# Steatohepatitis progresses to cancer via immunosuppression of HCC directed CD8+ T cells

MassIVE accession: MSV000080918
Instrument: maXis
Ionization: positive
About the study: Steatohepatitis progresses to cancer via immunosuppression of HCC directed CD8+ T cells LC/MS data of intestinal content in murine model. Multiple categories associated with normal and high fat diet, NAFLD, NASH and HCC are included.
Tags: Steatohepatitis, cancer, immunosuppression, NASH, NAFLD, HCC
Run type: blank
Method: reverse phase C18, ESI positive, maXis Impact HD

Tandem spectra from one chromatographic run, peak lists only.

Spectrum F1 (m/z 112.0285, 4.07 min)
75.0155 5
80.0091 8
84.0146 12
84.0422 8
88.0242 5
93.0200 25
98.0204 16
99.0207 17
100.0141 6
102.0686 6
103.0259 5
106.0289 5
110.0169 6
112.0284 100

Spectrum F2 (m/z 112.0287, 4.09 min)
75.0055 7
78.9979 7
84.0159 5
90.9438 7
93.0208 21
97.0275 15
98.9863 7
99.0195 18
99.9770 3
100.1325 3
103.0276 5
106.0149 7
107.0131 5
110.0150 8
112.0297 100

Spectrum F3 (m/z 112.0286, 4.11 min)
84.0166 6
89.9514 8
90.0186 7
93.0230 16
97.0188 6
99.0216 7
102.0296 11
103.0196 6
106.0307 7
106.9624 5
112.0290 100

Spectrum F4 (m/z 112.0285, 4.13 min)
80.0022 8
84.0143 6
89.0138 7
93.0209 52
96.0469 7
97.0027 8
98.0186 7
98.9499 6
99.0212 11
100.9415 6
103.0224 7
107.0258 9
109.0314 7
112.0296 100

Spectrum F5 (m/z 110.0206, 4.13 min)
78.0008 25
87.0049 100
88.0234 15
96.0091 47
96.9988 17
99.0115 15
105.0148 20
107.0143 13

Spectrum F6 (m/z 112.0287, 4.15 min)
84.0154 35
87.8940 14
88.0069 9
88.0247 7
88.9689 5
90.0182 12
90.9491 6
93.0201 42
97.9952 11
98.9478 7
99.0203 27
103.0202 9
110.0175 8
112.0277 100

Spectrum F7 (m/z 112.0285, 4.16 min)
76.9261 6
84.0155 10
90.9484 4
93.0218 12
97.0240 9
97.9859 4
99.0203 19
101.0154 7
105.0136 4
106.0153 4
112.0283 100

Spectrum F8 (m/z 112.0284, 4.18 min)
75.0114 5
84.0164 6
93.0201 20
99.0187 12
99.1040 3
100.0350 6
100.9900 5
109.0110 5
112.0281 100

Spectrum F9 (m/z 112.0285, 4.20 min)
81.9614 2
84.0182 3
88.0181 3
90.0146 6
90.9475 2
93.0181 9
97.0094 4
97.0227 4
99.0219 13
100.0192 3
106.0281 7
109.0114 10
110.0129 2
112.0283 100

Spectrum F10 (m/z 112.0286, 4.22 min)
84.0151 6
90.0133 10
93.0196 10
94.0164 6
97.0104 6
100.0116 5
105.9940 5
106.0207 5
106.1348 3
107.0145 6
108.9504 7
112.0281 100

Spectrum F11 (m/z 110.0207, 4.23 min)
78.0006 15
82.9935 19
84.0156 15
87.0055 93
90.9425 14
96.0091 100
98.0126 15
100.0284 10
104.9070 12

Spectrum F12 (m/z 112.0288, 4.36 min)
84.0160 8
88.0084 5
88.0245 10
90.0004 7
93.0215 31
97.0120 11
98.0196 6
98.9897 5
100.0150 6
100.9398 4
107.0185 10
109.0170 8
112.0284 100

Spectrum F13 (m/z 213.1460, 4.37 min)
84.9621 11
120.0287 11
121.0030 6
131.9334 10
132.9511 12
149.9389 15
150.9655 6
172.0174 12
172.9563 17
191.9672 18
192.1261 5
192.9469 11
195.1738 11
209.9816 10
213.1456 100

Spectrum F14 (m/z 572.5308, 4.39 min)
130.9920 19
138.9439 8
157.1319 17
195.0929 14
208.9847 8
260.9720 12
337.1980 8
343.2057 10
368.9589 11
380.9229 12
384.9115 9
389.0487 9
394.2316 9
413.2683 8
451.4453 13
477.9944 10
508.1169 8
508.2814 8
515.3795 9
526.0085 10
526.5084 100
526.9998 43
529.2875 11
531.5042 14
545.7717 10
546.9445 9
547.0217 9
556.5037 11

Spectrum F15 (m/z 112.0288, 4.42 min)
75.0118 15
84.0147 20
87.9497 8
88.0809 6
93.0224 37
97.0114 9
98.9742 8
99.0237 40
100.0237 10
106.0170 8
109.0228 5
112.0289 100

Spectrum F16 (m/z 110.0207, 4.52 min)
86.0076 18
87.0052 100
87.0550 8
88.0202 25
96.0112 70
97.0086 43
98.0160 17
99.0185 64
105.0144 37

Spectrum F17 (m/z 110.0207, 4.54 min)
87.0050 100
90.0100 14
96.0112 46
99.0159 46
99.9491 11

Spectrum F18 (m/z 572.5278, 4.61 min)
117.0557 13
135.0034 9
136.9308 13
225.0968 7
251.1077 8
283.0194 10
307.1000 12
319.0220 10
326.0764 10
337.0073 12
340.9855 8
357.2229 8
376.9734 8
410.9164 7
414.8169 7
423.4384 8
430.1535 10
441.8165 11
474.9400 12
487.5051 10
497.5176 8
498.0794 8
504.5044 12
510.9445 17
512.1373 8
526.5020 100
527.0023 15
540.5138 10

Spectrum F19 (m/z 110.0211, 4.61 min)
87.0019 67
95.9934 100
97.0266 70
99.0147 59
100.0122 57
105.0132 63

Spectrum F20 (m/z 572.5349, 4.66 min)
149.0153 23
159.0067 13
176.9249 14
236.9601 16
266.8680 12
279.0837 11
292.9227 17
319.1917 13
323.0790 12
329.9826 11
338.1943 12
339.1475 13
340.0330 12
372.2752 17
391.8759 12
399.7130 13
443.0175 20
468.4842 12
487.0064 13
498.4649 19
498.4978 12
526.4288 24
526.5008 100
526.9968 26
527.5112 17
528.4994 12
534.6324 13
554.3464 14

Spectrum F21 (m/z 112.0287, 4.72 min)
75.0107 5
84.0153 8
88.0065 12
88.0247 6
89.0139 6
90.0152 5
93.0228 16
94.0212 7
97.0086 5
98.0156 6
99.0196 15
100.0148 6
102.0239 3
106.0157 8
112.0290 100

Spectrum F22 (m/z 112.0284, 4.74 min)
75.0127 7
84.0147 6
90.0170 4
91.0086 5
93.0193 19
97.0106 11
97.9701 6
99.0201 25
100.0107 5
103.0248 5
107.0217 5
109.0178 4
110.0180 9
112.0280 100

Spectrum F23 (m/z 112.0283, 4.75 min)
75.0109 6
84.0158 11
86.9764 3
93.0236 18
97.0246 4
98.0184 6
99.0208 31
102.0257 3
103.0252 5
107.0221 5
108.0265 4
109.8470 3
112.0288 100

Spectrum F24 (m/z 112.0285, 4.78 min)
79.9970 11
84.0169 48
86.9762 10
88.0046 12
88.0234 11
93.0200 63
97.0093 9
97.0255 18
97.1168 4
99.0047 13
99.0201 42
107.0178 12
110.0151 12
112.0288 100

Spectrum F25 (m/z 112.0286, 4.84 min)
75.0437 16
84.0164 33
93.0222 49
95.0248 9
97.0084 12
97.0303 12
100.0122 18
102.0301 20
112.0287 100

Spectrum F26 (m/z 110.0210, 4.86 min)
86.0018 13
87.0055 100
96.0084 47
97.0114 29
98.0172 42
99.0142 50
106.0141 27
108.0182 31

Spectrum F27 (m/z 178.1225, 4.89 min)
82.9852 7
119.0462 8
133.0660 7
137.0162 4
149.0103 8
155.9761 4
167.0233 14
172.9970 6
173.0374 5
178.1199 100

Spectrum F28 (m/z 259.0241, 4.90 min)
131.0022 26
149.0075 10
159.1397 11
167.0099 7
168.9807 9
173.0426 9
175.9562 7
179.9936 10
184.9893 57
186.7894 14
195.0253 20
198.1059 13
202.9992 7
203.0420 7
204.9863 7
206.9651 8
213.9819 8
215.9962 6
217.0293 8
223.0475 100
224.0496 13
224.9519 13
234.9470 7
243.1529 9
251.7725 13
257.2453 18
257.2766 7
259.0267 61

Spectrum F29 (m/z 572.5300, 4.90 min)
149.0093 29
175.0276 10
179.0070 15
205.0464 10
274.0233 13
277.1136 14
311.1911 13
312.9986 12
322.9312 13
335.1954 11
337.2019 15
344.0463 14
364.6527 16
389.9557 12
413.8753 11
417.1418 15
437.1769 11
439.2099 11
441.9247 14
457.0200 12
463.0005 13
526.5030 100
527.0079 20
535.2988 11
535.5065 14
537.9973 17
540.5116 12
566.1832 17

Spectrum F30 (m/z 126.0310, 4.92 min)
80.0222 11
84.9611 100
97.9918 10
104.0179 13
108.0220 8
116.9726 7
118.8378 5
124.0346 17
126.0314 9
